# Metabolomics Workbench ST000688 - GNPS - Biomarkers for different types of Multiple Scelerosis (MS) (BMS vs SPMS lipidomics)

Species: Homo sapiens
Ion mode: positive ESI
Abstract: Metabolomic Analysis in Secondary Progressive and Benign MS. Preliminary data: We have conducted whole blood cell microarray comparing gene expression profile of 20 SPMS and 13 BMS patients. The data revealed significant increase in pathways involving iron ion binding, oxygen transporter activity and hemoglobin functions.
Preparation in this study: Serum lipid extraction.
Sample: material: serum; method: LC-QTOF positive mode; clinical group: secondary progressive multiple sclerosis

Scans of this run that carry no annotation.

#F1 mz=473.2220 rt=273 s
  117.0096	2
  147.0200	13
  147.1159	4
  165.0296	5
  210.9908	4
  229.0014	5
  305.0331	5
  361.0955	9
  417.1581	100
  473.2203	40

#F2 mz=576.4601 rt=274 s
  88.1114	5
  279.2328	3
  299.0235	8
  315.0548	9
  423.0158	2
  463.0482	32
  479.0791	100
  480.0844	3
  481.0595	4
  497.0914	13
  520.1060	92
  525.8947	3
  535.1403	2
  541.4599	7
  559.4684	22
  576.4637	27

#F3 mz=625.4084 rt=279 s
  119.0858	32
  157.1008	4
  223.0519	8
  243.1775	4
  335.1761	4
  453.1195	11
  453.1321	5
  456.1427	5
  509.1855	26
  510.1923	2
  511.1883	2
  512.1946	6
  513.1983	6
  565.2062	4
  565.2493	85
  569.2521	7
  569.2846	3
  625.4084	100

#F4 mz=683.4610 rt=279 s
  279.1140	2
  336.1790	3
  454.1252	4
  455.1300	3
  509.1845	4
  510.1873	11
  511.1890	19
  565.2483	2
  566.2509	7
  567.2529	16
  621.3147	3
  622.3126	18
  623.3149	100
  643.2891	10
  683.4559	6

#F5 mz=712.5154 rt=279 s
  88.1130	35
  89.1164	7
  184.0719	2
  224.0606	3
  511.1883	2
  529.4164	5
  621.3074	17
  643.2901	15
  648.8914	10
  694.3514	5
  694.3757	3
  710.2295	16
  712.5100	100

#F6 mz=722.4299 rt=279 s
  100.1130	1
  102.0912	1
  102.1280	32
  279.1146	1
  335.1751	1
  433.1519	1
  453.1229	1
  509.1873	4
  565.2470	3
  621.3114	38
  622.3093	1
  720.1074	1
  722.4269	100

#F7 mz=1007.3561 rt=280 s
  463.0516	1
  479.0805	4
  621.3149	3
  643.2892	2
  644.2940	2
  645.3121	1
  895.2341	33
  947.4993	1
  951.3000	19
  1007.3598	100

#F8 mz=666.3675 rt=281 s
  335.1759	3
  433.1521	3
  453.1217	3
  509.1837	12
  565.2471	9
  621.3101	100
  666.3689	85

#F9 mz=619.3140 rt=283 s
  83.0530	9
  223.0520	27
  279.1147	4
  297.1321	4
  431.1404	50
  453.1239	15
  456.3414	5
  509.1935	36
  565.2479	100
  573.4589	12
  601.4464	6

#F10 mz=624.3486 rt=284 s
  223.0515	14
  224.0555	16
  225.0565	10
  272.2083	12
  280.1179	15
  281.1204	12
  336.1806	11
  337.1834	12
  435.1601	15
  436.1613	11
  454.1253	9
  455.1273	28
  456.1310	22
  510.1892	15
  511.1913	61
  512.1935	100
  567.2543	25
  568.2567	77

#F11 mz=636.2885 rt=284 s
  143.9323	4
  148.1191	5
  161.1336	6
  184.0716	3
  224.0573	8
  225.0548	4
  271.2056	4
  455.1221	8
  509.1821	17
  565.2170	9
  565.2575	32
  619.2928	6
  621.3096	100
  622.3099	6
  624.3112	16

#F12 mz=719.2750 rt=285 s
  184.0729	9
  367.0961	1
  385.1074	1
  451.1527	1
  603.1973	1
  621.2036	1
  621.3127	1
  622.3157	1
  643.2896	1
  659.2590	3
  677.2690	1
  701.5546	1
  719.2774	100

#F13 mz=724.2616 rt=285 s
  102.1276	17
  103.1307	5
  184.0724	14
  510.1861	3
  511.1908	4
  567.2559	3
  621.3065	4
  622.3139	17
  623.3147	54
  667.2009	4
  683.2309	100
  724.2576	34

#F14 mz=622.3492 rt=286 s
  215.1433	9
  223.0520	23
  224.0551	14
  271.2059	16
  272.2094	20
  279.1150	25
  280.1184	21
  335.1776	19
  336.1812	25
  398.0640	8
  433.1543	15
  434.1584	19
  453.1230	24
  454.1269	35
  509.1855	46
  510.1884	100
  565.2476	15
  566.2507	74

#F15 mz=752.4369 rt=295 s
  86.0977	2
  132.1381	75
  184.0726	23
  227.1982	2
  558.4801	2
  569.4589	2
  630.7754	2
  682.4716	3
  690.9240	2
  692.4206	4
  752.4397	100

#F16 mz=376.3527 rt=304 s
  98.9760	2
  256.9618	45
  274.9737	16
  316.2090	4
  317.0181	10
  341.3039	1
  359.2893	4
  359.3214	2
  376.3550	100

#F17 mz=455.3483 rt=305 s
  59.0630	4
  102.1279	3
  175.0147	1
  354.3627	11
  395.3580	1
  413.2636	7
  414.2682	24
  414.2897	5
  437.3974	5
  455.3479	100

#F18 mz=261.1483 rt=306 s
  69.0711	3
  98.9769	100
  99.9784	63
  116.9856	4
  140.0050	44
  141.0045	19
  147.1188	20
  159.0143	10
  159.0323	23
  159.9955	26
  160.0361	31
  201.0944	17

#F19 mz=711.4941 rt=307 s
  59.0619	7
  146.9820	2
  474.4633	3
  514.4583	43
  526.4606	2
  527.4584	1
  528.4568	6
  570.4587	1
  638.4518	27
  651.4565	4
  652.4583	5
  697.5154	4
  697.5423	2
  698.5304	1
  711.4927	100

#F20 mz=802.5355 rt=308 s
  125.0012	1
  184.0725	22
  619.4628	3
  697.5239	1
  698.5273	2
  743.4606	4
  772.5010	1
  784.5844	29
  802.5372	100

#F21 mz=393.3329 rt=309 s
  71.0853	3
  113.1319	4
  122.0300	4
  149.0226	88
  150.0256	54
  151.0278	47
  167.0326	11
  168.0383	6
  184.0791	2
  281.1702	10
  376.2562	4
  393.3328	100

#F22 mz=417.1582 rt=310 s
  147.0195	7
  147.1147	4
  162.9451	11
  180.9545	5
  215.1410	4
  240.0281	3
  279.1113	4
  305.0272	4
  335.1774	5
  348.2426	22
  357.1119	4
  357.2485	100
  357.7496	13
  361.0919	6
  366.2535	13
  387.2766	3
  400.3426	4
  417.1578	49

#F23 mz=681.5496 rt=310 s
  468.4730	2
  474.4673	2
  492.4736	2
  498.4838	19
  509.1844	2
  565.2424	1
  621.3084	6
  621.3452	1
  622.4758	35
  681.5491	100

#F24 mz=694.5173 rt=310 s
  86.0963	1
  252.2306	1
  280.2634	2
  346.0133	1
  448.7811	3
  474.4644	11
  475.4668	3
  492.4762	11
  493.4785	2
  579.5342	1
  635.9357	1
  654.4131	4
  655.4178	1
  664.9757	8
  665.4805	4
  692.2768	1
  692.7864	1
  694.5159	100

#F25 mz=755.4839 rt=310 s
  184.0714	15
  185.0785	2
  186.0770	2
  262.0446	2
  263.0489	3
  264.0486	4
  514.4583	26
  572.4977	7
  638.4500	41
  697.5232	91
  755.4838	100

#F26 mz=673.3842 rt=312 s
  184.0731	100
  236.2360	16
  548.0169	16
  655.5253	18

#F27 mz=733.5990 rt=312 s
  184.0721	50
  465.3427	2
  675.5433	100
  715.5707	3

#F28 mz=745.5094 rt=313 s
  184.0733	7
  562.4441	3
  654.4038	2
  686.4457	6
  686.4870	4
  695.4738	5
  713.4913	100
  745.5167	60

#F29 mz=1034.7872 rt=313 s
  514.4608	4
  638.4520	16
  639.4531	4
  697.5258	100
  698.5286	20
  1034.7957	34

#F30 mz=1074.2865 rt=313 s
  514.4663	10
  638.4520	26
  639.4579	6
  697.5228	100
  698.5302	43
  699.5314	3
  700.5407	5
  776.4804	8
  1014.4335	2
  1014.4622	3
  1043.2740	9
  1043.7820	3
  1044.2872	2
  1074.2804	100

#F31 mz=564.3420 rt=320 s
  89.0620	1
  203.1416	2
  217.1564	2
  219.1734	49
  260.1639	22
  282.0337	5
  346.1773	39
  564.3431	100

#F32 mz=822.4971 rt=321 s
  184.0732	16
  304.0273	1
  368.1513	1
  386.1746	1
  466.1725	1
  525.2530	1
  586.3253	2
  639.4941	3
  719.4141	2
  723.5508	2
  724.5486	2
  762.4635	1
  763.4882	6
  766.4414	1
  804.5521	7
  804.5770	1
  819.8578	2
  822.5055	100

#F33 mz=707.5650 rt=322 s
  184.0737	1
  494.4897	2
  500.4818	2
  518.4957	1
  524.4994	16
  648.4932	29
  705.2755	1
  707.5656	100

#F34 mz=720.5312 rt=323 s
  184.0721	4
  262.2526	1
  280.2650	1
  370.2540	1
  461.7901	3
  500.4843	8
  501.4865	2
  518.4917	10
  519.4988	2
  579.5331	1
  621.3499	3
  661.4590	1
  680.4326	3
  690.9965	9
  691.0774	1
  691.4944	5
  718.2128	1
  720.5323	100

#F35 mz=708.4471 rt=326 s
  88.1130	16
  184.0725	3
  495.4972	11
  500.4830	3
  501.4842	8
  519.4941	4
  524.5029	13
  525.5060	54
  621.3505	10
  648.4941	8
  649.4971	100
  678.9943	5
  708.4540	38

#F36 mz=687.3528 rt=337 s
  184.0723	100
  392.2829	20

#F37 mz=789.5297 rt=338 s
  184.0730	18
  584.4790	4
  593.4732	2
  606.4537	11
  619.4703	3
  643.4669	2
  717.4516	3
  730.4480	13
  730.5399	3
  731.5444	19
  743.4556	2
  752.5179	10
  753.5257	3
  767.4622	2
  776.5194	7
  777.5254	4
  780.5542	3
  789.5219	100

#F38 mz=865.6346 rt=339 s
  86.0967	3
  184.0735	4
  521.5084	1
  682.5482	1
  745.4737	1
  778.5323	3
  778.5600	1
  780.5553	2
  794.5618	7
  805.4695	2
  805.5330	4
  806.4869	3
  806.5733	1
  807.5113	23
  807.5616	4
  835.9943	1
  847.6501	1
  865.6422	100

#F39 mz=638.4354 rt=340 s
  88.1127	24
  184.0718	2
  271.2033	4
  279.1178	3
  335.1761	5
  453.1136	3
  509.1849	18
  565.2437	18
  606.4081	3
  621.3086	90
  638.4299	100

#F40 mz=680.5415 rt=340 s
  119.0863	1
  184.0720	3
  185.0759	2
  250.2491	1
  262.2516	19
  495.2648	1
  500.4867	4
  500.5004	2
  502.4936	3
  518.4934	3
  539.5125	1
  539.5234	1
  621.3122	5
  648.4473	1
  663.4503	6
  663.5566	1
  678.3528	2
  680.5453	100

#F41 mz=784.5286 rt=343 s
  184.0731	60
  185.0761	5
  186.0767	4
  219.1741	100
  601.4810	26
  724.5576	4
  725.4759	30
  725.5107	6
  754.5245	4

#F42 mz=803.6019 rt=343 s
  146.9814	4
  184.0729	28
  219.1744	100
  220.1775	78
  221.1810	20
  598.4890	6
  619.4677	8
  620.4738	50
  743.4619	5
  744.4668	56
  786.5303	23
  800.9684	4

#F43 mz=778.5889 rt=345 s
  146.9817	11
  184.0728	18
  573.4868	19
  595.4691	84
  719.4617	100
  776.0293	4

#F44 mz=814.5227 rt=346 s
  184.0720	50
  378.2019	3
  621.4691	4
  621.4814	3
  627.5427	4
  631.4714	33
  643.4610	8
  730.5424	3
  745.4765	3
  752.5176	9
  753.5220	5
  755.4604	28
  756.5526	100
  767.4626	7
  778.5379	3
  802.5313	10
  803.5339	4
  804.5466	5

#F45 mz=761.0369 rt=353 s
  184.0721	23
  185.0744	3
  186.0759	4
  444.2188	3
  462.8166	3
  478.3264	6
  502.5003	3
  520.5059	6
  524.3117	8
  542.4895	32
  597.4870	3
  632.9200	5
  633.4152	3
  666.4821	15
  682.4473	9
  686.2553	2
  703.5765	19
  761.0379	100

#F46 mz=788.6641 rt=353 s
  86.0971	7
  184.0728	9
  198.0883	4
  603.5331	2
  647.5021	10
  705.5761	1
  717.5900	5
  730.5457	1
  780.5432	1
  786.1323	1
  788.6621	100

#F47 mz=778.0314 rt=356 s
  146.9817	10
  184.0724	11
  573.4868	17
  595.4684	81
  719.4582	100
  776.0320	4

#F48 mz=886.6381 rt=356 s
  104.1086	1
  184.0731	15
  367.1375	1
  595.4594	1
  685.5605	1
  703.5733	18
  745.4705	1
  804.5476	6
  826.5375	1
  883.7690	1
  886.6379	100

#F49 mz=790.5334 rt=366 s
  86.0966	1
  184.0728	10
  369.3507	4
  404.3899	2
  585.4885	1
  601.5114	1
  605.5497	1
  607.4708	9
  649.5209	14
  719.4462	1
  731.4632	7
  732.5549	4
  751.5754	1
  752.5813	1
  778.5406	1
  790.5424	100

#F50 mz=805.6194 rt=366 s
  146.9813	10
  184.0731	63
  600.5074	16
  621.4865	13
  622.4893	85
  745.4788	9
  746.4827	100

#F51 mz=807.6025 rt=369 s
  86.0981	3
  125.0004	7
  184.0733	100
  185.0755	42
  497.3433	2
  804.9727	13

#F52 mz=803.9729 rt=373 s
  86.0981	2
  146.9810	6
  184.0728	34
  185.0748	4
  313.2750	2
  599.5035	10
  621.4848	100
  745.4761	100
  782.5690	5
  783.5681	6
  784.5728	2
  801.9489	6

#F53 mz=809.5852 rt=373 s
  124.9996	1
  184.0730	30
  185.0759	11
  186.0772	5
  806.9750	2
  809.5829	100

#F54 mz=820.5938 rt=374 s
  184.0728	18
  185.0769	1
  198.0885	5
  637.4584	1
  733.5635	1
  761.4470	6
  817.9247	1
  820.5836	100

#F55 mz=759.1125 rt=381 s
  86.0980	4
  125.0003	7
  184.0730	100
  185.0749	21
  757.1289	5

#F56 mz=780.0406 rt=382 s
  146.9817	12
  184.0733	19
  465.2377	2
  575.5036	19
  597.4854	80
  721.4783	100
  778.0408	4

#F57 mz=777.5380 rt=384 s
  184.0736	3
  443.2545	1
  478.3290	12
  479.3348	2
  490.2940	1
  502.3294	16
  503.3338	2
  521.3040	1
  575.5031	6
  576.5058	1
  605.5503	4
  637.4269	2
  637.9240	1
  649.4221	4
  649.9258	3
  737.4399	2
  775.5366	1
  777.5425	100

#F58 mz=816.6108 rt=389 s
  184.0730	100
  499.3072	3
  502.3291	3
  504.3386	3
  505.3443	4
  526.3325	3
  631.5605	14
  675.5324	27
  757.5189	3
  758.5672	99
  808.5770	3

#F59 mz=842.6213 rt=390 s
  184.0724	37
  637.5168	3
  659.4980	14
  701.5558	1
  759.5746	8
  783.4914	17
  784.5848	63
  842.6178	100

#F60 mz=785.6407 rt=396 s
  86.0974	3
  124.9996	7
  184.0726	100
  185.0747	41
  783.0594	12

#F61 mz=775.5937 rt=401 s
  184.0730	51
  185.0759	21
  186.0773	14
  292.2997	3
  293.3028	3
  385.2735	81
  386.2776	100
  390.2768	45
  391.2798	37
  508.2825	3
  509.2852	4
  634.5268	28
  757.5354	7
  773.0709	3

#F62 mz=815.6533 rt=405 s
  184.0728	34
  185.0751	2
  186.0772	2
  187.0812	1
  463.3286	1
  632.5065	2
  755.4960	1
  756.4990	6
  797.6530	4
  815.6571	100

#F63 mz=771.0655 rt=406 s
  124.9996	2
  184.0728	100
  185.0760	16
  186.0775	7
  504.3448	2
  599.5018	3
  723.4880	4
  760.5844	18
  769.1091	2
  771.0578	3

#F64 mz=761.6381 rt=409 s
  86.0982	4
  125.0005	8
  184.0733	100
  184.9574	8
  185.0753	32
  497.3430	3
  759.1403	12

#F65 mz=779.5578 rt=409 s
  184.0736	7
  185.0766	3
  186.0782	2
  478.2606	1
  478.3284	11
  479.3331	2
  504.3440	14
  505.3450	2
  577.5181	5
  596.5356	3
  638.4326	1
  651.4386	4
  651.9392	3
  666.2808	1
  720.5294	6
  739.4519	2
  762.5936	2
  779.5573	100

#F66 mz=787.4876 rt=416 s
  86.0982	4
  125.0005	8
  184.0728	100
  184.9570	7
  185.0750	31
  525.3721	3
  785.0688	14

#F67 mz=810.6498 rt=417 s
  86.0982	4
  125.0007	8
  184.0732	100
  184.9578	7
  524.3712	5
  807.9896	13

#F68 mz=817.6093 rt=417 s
  125.0003	15
  166.0615	4
  184.0735	100
  502.3289	11
  506.3618	34
  507.3676	6
  524.3707	12
  526.3276	24
  603.5302	10
  627.5317	10
  664.2687	5
  675.4351	8
  675.4760	5
  675.9416	7
  758.5156	6
  765.4673	4
  789.4692	9
  810.5993	81

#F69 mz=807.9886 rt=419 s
  146.9815	10
  184.0729	25
  465.2364	2
  603.5347	19
  625.5156	78
  749.5088	100
  805.9773	4

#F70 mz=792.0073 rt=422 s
  184.0735	40
  185.0759	4
  186.0775	7
  187.0806	3
  502.3324	2
  603.5335	6
  609.5445	5
  651.5344	100
  733.5302	4

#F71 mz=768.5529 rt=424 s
  184.0737	9
  341.3059	12
  627.5353	100
  768.5596	80

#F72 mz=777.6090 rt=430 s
  184.0726	15
  185.0758	5
  186.0775	3
  294.3160	3
  295.3187	3
  307.2984	2
  385.2735	83
  386.2773	100
  392.2923	46
  393.2955	37
  508.2821	3
  509.2856	4
  636.5424	23
  759.5508	6
  775.0648	3

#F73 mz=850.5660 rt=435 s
  162.9554	1
  184.0726	15
  185.0763	1
  198.0886	1
  667.5074	2
  709.5198	1
  768.5871	3
  790.5050	4
  791.4963	16
  847.8651	1
  850.5731	100

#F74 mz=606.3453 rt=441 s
  159.0803	7
  215.1426	15
  216.1464	12
  223.0518	39
  224.0547	20
  241.0621	11
  271.2059	33
  272.2093	43
  279.1147	100
  280.1183	89
  297.1250	14
  298.1288	11
  335.1775	53
  336.1808	86
  343.0854	10
  344.0898	10
  494.1938	16
  550.2559	31
